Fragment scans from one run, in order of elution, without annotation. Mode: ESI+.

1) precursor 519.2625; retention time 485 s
Product m/z	int
251.044	12
252.051	3
307.110	24
308.110	4
359.781	2
363.172	33
364.175	9
365.171	2
368.287	2
368.780	2
419.235	4
420.237	2
516.356	2
517.365	5
519.262	100

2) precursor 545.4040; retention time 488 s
Product m/z	int
543.353	3
545.403	100

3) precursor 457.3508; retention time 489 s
Product m/z	int
183.132	1
315.153	1
332.151	1
385.235	3
454.467	1
455.287	1
455.468	1
457.351	100

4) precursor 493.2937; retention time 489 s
Product m/z	int
251.048	17
307.109	12
351.158	15
363.170	11
441.214	60
491.385	26
493.294	100

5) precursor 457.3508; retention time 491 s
Product m/z	int
313.138	2
385.233	3
455.308	3
457.351	100

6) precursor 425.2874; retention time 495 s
Product m/z	int
167.104	8
189.011	5
255.082	59
256.088	7
301.143	6
311.134	6
315.120	37
317.137	8
425.288	100

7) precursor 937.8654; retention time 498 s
Product m/z	int
164.983	3
178.999	7
179.997	3
194.992	10
197.013	11
198.990	6
210.991	4
213.003	5
214.984	6
229.000	12
431.292	3
435.274	8
436.289	3
449.294	5
450.293	4
937.868	100

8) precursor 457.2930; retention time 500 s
Product m/z	int
121.016	7
137.010	5
155.018	7
171.009	8
181.118	7
189.017	10
315.155	28
316.159	16
339.231	9
455.276	49
457.292	100

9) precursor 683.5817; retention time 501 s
Product m/z	int
341.274	4
350.274	7
350.779	5
351.277	3
351.782	2
353.284	100
354.285	29
355.286	6
359.279	21
359.783	6
360.282	4
360.790	2
368.285	18
368.782	7
369.292	2
391.305	7
643.591	5
645.592	2

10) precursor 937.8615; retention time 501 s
Product m/z	int
164.983	3
179.001	9
180.979	4
194.997	10
195.997	4
196.976	5
197.009	9
210.989	4
213.009	7
214.013	5
214.987	4
223.026	3
229.003	9
230.002	5
247.013	4
435.280	10
449.293	4
937.868	100

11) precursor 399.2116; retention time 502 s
Product m/z	int
156.137	12
243.069	14
311.291	21
312.304	7
397.287	12
399.211	100

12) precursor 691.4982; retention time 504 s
Product m/z	int
223.096	4
350.276	4
366.764	4
533.424	4
691.497	100

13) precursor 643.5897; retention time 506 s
Product m/z	int
121.013	93
122.013	11
123.010	8
137.008	100
138.007	13
153.003	69
154.002	12
155.018	28
171.013	74
309.275	10
310.277	10
373.296	26
391.306	100
392.308	38
393.305	9
625.581	14
626.583	9
643.589	63

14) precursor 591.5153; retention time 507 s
Product m/z	int
296.259	8
313.206	7
577.541	7
588.462	6
589.365	6
589.436	9
589.491	36
591.510	100

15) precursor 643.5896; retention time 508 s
Product m/z	int
121.013	96
122.015	12
137.008	100
138.008	9
139.004	8
153.003	67
154.001	12
155.019	29
171.014	69
172.014	7
173.012	7
373.295	27
391.306	96
392.310	31
393.306	8
625.575	12
626.582	7
643.590	46

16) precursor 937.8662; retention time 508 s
Product m/z	int
164.985	7
179.001	17
179.999	3
180.979	4
194.994	12
195.997	4
197.011	10
198.988	3
210.988	6
213.006	12
229.002	8
417.268	3
431.286	3
435.283	11
436.278	4
437.275	4
449.292	6
937.868	100

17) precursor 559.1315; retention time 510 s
Product m/z	int
209.034	1
223.061	1
225.057	2
227.042	1
281.050	1
286.009	1
287.008	1
299.062	1
301.060	1
356.074	1
357.068	3
358.062	1
557.380	1
557.420	1
559.131	100

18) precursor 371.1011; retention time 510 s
Product m/z	int
73.047	32
91.058	8
149.043	19
167.054	6
266.997	82
267.996	24
268.986	18
281.049	25
282.050	11
283.036	8
285.009	100
286.009	31
287.006	19
299.064	40
300.063	6
355.069	14
356.067	6
357.068	6

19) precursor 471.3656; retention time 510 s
Product m/z	int
153.001	3
171.013	2
251.046	2
307.114	2
469.289	4
471.367	100

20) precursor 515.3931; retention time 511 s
Product m/z	int
147.067	10
149.043	13
167.051	7
239.093	4
281.054	9
282.050	4
283.030	5
299.061	32
300.070	6
326.966	7
341.017	4
344.969	5
350.775	6
359.279	13
359.784	6
459.273	5
512.502	5
515.392	100

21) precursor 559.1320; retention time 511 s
Product m/z	int
223.062	1
224.062	1
225.056	2
226.042	1
227.043	1
268.990	1
282.050	1
283.046	1
285.008	1
287.005	1
300.061	1
301.060	1
302.061	1
356.074	1
357.066	3
358.065	1
557.392	1
559.131	100

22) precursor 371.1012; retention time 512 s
Product m/z	int
73.048	17
91.056	9
149.045	15
151.021	10
167.052	9
266.999	68
268.000	20
268.978	26
269.978	8
281.053	20
282.051	8
283.030	12
285.008	100
286.007	17
287.005	21
299.062	33
300.061	13
303.026	7

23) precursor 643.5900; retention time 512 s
Product m/z	int
121.013	100
122.014	17
123.011	7
137.008	84
138.008	13
153.003	68
154.004	11
155.018	24
171.013	70
172.015	7
373.294	16
391.306	91
392.309	32
393.304	12
625.576	11
626.578	6
641.438	13
643.588	57

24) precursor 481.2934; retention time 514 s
Product m/z	int
191.066	3
255.136	1
256.140	1
273.145	1
283.129	1
377.207	1
389.208	2
407.221	13
408.226	3
409.224	1
423.221	1
425.231	1
439.288	1
463.282	26
464.285	8
479.355	1
481.294	100

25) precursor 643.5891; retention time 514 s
Product m/z	int
121.013	100
122.014	12
137.008	91
138.008	8
139.006	8
139.024	7
153.003	70
155.018	20
171.014	59
373.296	22
374.293	13
391.306	90
392.307	24
393.308	13
626.583	7
641.434	31
641.935	14
643.588	52

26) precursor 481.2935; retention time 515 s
Product m/z	int
212.236	3
256.269	3
407.219	7
463.283	26
464.290	6
479.347	3
481.294	100

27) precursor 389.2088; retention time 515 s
Product m/z	int
368.293	4
386.382	8
387.384	10
389.209	100

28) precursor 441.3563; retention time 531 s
Product m/z	int
233.158	2
329.175	2
330.190	2
339.223	6
367.226	3
385.238	11
386.238	3
438.415	2
441.355	100

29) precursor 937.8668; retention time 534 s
Product m/z	int
164.982	5
179.002	15
194.992	12
197.013	17
198.993	4
210.987	7
213.004	5
214.986	6
229.003	14
435.276	8
449.289	5
937.866	100

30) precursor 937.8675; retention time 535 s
Product m/z	int
179.000	11
180.979	4
194.995	16
196.979	7
197.010	9
199.993	4
210.993	4
213.006	10
214.985	5
229.005	11
435.281	8
449.303	7
451.285	5
937.867	100

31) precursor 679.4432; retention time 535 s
Product m/z	int
353.284	100
354.289	11
359.279	4
368.285	4
368.788	5
423.197	6
491.341	4
505.347	5
677.432	2
679.441	46

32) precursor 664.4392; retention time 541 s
Product m/z	int
120.990	3
121.013	34
137.008	34
153.003	36
155.019	6
156.019	3
171.014	18
332.290	3
373.297	9
391.305	36
392.309	16
393.307	3
407.305	3
625.578	6
643.582	16
644.592	12
661.441	3
664.437	100

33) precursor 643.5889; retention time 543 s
Product m/z	int
121.013	88
122.013	11
137.008	92
138.007	16
139.004	6
153.003	68
154.004	6
155.017	19
171.013	57
373.294	28
391.307	100
392.305	34
393.307	16
407.296	7
625.576	11
626.583	7
641.473	7
643.590	56

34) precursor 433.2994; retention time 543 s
Product m/z	int
164.984	35
179.000	100
180.000	19
180.979	47
194.995	64
195.995	15
196.977	16
197.011	47
198.010	12
198.990	31
210.989	26
213.007	37
214.988	25
229.001	32
230.002	8
249.079	22
267.088	16
433.299	20

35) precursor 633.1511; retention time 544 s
Product m/z	int
223.063	2
224.063	1
225.058	1
268.995	1
281.051	1
282.052	1
283.051	1
287.006	1
299.067	1
301.061	1
355.067	1
356.068	1
357.068	3
358.069	1
373.099	1
633.151	100

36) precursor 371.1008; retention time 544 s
Product m/z	int
73.048	33
91.057	9
149.046	11
250.969	8
266.999	60
267.999	20
268.979	20
281.051	25
282.052	9
283.046	10
285.009	100
286.010	22
287.006	20
299.060	39
300.063	9
301.059	9
303.021	7
355.070	13

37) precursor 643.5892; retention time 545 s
Product m/z	int
121.012	85
122.013	21
137.008	73
138.009	8
139.005	7
153.002	73
154.003	7
155.014	10
171.012	42
172.015	11
373.298	22
374.304	6
391.306	100
392.310	41
407.296	9
625.581	12
626.580	14
643.587	67

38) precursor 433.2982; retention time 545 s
Product m/z	int
164.984	45
179.001	100
180.001	16
180.979	35
181.979	10
194.995	64
196.975	20
197.010	31
198.987	26
210.991	22
213.005	36
214.002	13
214.985	26
229.002	51
249.076	19
267.088	12
283.089	13
433.300	22

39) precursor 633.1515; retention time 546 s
Product m/z	int
73.047	1
223.062	1
225.059	1
226.053	1
266.997	1
285.013	1
287.004	1
299.061	2
301.059	1
355.068	2
356.070	2
357.067	4
358.068	1
359.063	1
361.032	1
373.098	1
631.463	1
633.151	100

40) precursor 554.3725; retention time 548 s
Product m/z	int
213.108	3
311.292	2
550.620	2
551.393	11
551.630	17
552.301	3
552.397	6
552.637	5
554.371	100

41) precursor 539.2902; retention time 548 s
Product m/z	int
256.262	10
282.276	19
284.259	7
311.296	7
497.276	8
497.387	6
537.332	6
539.288	100

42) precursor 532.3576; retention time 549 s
Product m/z	int
529.422	8
530.422	4
532.357	100

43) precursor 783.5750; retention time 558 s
Product m/z	int
393.299	100
394.302	24
413.267	55
414.270	17
780.540	9
780.583	12

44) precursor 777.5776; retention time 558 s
Product m/z	int
281.049	3
413.268	3
777.572	100

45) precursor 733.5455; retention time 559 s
Product m/z	int
731.463	2
733.547	100

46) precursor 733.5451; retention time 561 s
Product m/z	int
733.542	100

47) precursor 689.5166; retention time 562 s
Product m/z	int
689.519	100

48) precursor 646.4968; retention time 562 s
Product m/z	int
588.547	2
643.520	2
646.496	100

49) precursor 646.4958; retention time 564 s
Product m/z	int
643.480	7
646.494	100

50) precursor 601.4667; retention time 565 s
Product m/z	int
178.996	2
194.994	1
229.003	2
310.313	1
599.447	2
601.467	100

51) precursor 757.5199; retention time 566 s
Product m/z	int
117.092	2
757.520	100

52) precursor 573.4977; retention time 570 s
Product m/z	int
115.111	1
282.281	1
571.409	1
571.465	2
573.499	100

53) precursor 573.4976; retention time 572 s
Product m/z	int
173.151	2
429.285	1
570.455	1
571.439	2
573.498	100

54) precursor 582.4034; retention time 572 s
Product m/z	int
581.391	6
582.403	100

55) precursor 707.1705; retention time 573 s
Product m/z	int
223.061	2
224.065	1
225.061	1
287.004	1
299.064	2
301.057	1
342.017	1
343.010	1
355.068	3
356.070	2
357.067	3
358.066	1
359.030	1
360.031	1
361.025	1
373.100	1
431.080	1
707.170	100

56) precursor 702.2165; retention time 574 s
Product m/z	int
149.044	11
223.063	44
225.044	12
266.997	10
281.049	18
285.007	20
297.081	10
299.062	32
300.063	11
341.015	21
355.069	100
356.071	32
357.066	21
359.027	32
360.029	10
371.100	25
372.102	10
429.088	25

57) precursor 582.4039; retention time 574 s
Product m/z	int
329.159	3
580.588	3
582.404	100

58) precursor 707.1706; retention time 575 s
Product m/z	int
223.062	2
224.065	1
281.050	1
287.009	1
299.064	1
300.061	1
301.061	1
343.017	1
355.071	2
356.072	2
357.068	3
358.066	1
359.027	1
360.030	1
361.025	1
373.098	1
431.087	1
707.170	100

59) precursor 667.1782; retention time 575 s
Product m/z	int
73.047	14
147.065	22
149.044	30
167.054	13
221.084	23
225.041	26
239.095	27
266.999	12
285.010	20
299.060	18
341.017	65
342.017	21
355.069	41
356.071	13
359.028	100
360.029	41
361.027	22
429.089	36

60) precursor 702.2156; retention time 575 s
Product m/z	int
149.045	12
223.063	42
225.043	13
266.998	9
281.050	20
285.009	23
297.080	10
299.061	37
300.063	9
341.017	22
355.069	100
356.070	31
357.067	21
359.028	28
360.028	11
371.101	22
429.087	18
430.088	8

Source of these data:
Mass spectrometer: maXis
This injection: run type: blank; method: C18 UHPLC maXis positive
Dataset: Caltech - Metabolomics Mouse Gut Samples
